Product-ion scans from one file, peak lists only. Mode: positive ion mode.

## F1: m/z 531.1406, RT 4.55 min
[112.076, 294],
[135.068, 304],
[148.075, 164],
[167.081, 161],
[174.091, 170],
[177.102, 238],
[217.133, 344],
[219.113, 405],
[220.120, 358],
[244.005, 422],
[255.008, 308],
[489.145, 999],
[490.149, 322],
[491.143, 833],
[492.145, 176]

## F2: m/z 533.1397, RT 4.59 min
[112.076, 289],
[135.068, 183],
[217.134, 292],
[219.113, 464],
[220.120, 271],
[246.002, 338],
[257.006, 215],
[491.143, 999],
[492.145, 346],
[493.141, 214]

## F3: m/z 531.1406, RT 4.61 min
[112.076, 226],
[135.068, 200],
[136.075, 145],
[174.091, 167],
[177.103, 165],
[217.134, 242],
[219.112, 322],
[220.120, 334],
[244.005, 321],
[246.002, 179],
[255.009, 245],
[257.005, 142],
[489.145, 999],
[490.148, 235],
[491.142, 588]

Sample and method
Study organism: Environmental
Instrument: Agilent 6545 LC/Q-TOF
Study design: Ex vivo communities derived from human microbiome samples were incubated with a range of drugs to study microbial drug metabolism. Runs cover drug incubations in several donor communities and in GAM medium with each drug.
Title: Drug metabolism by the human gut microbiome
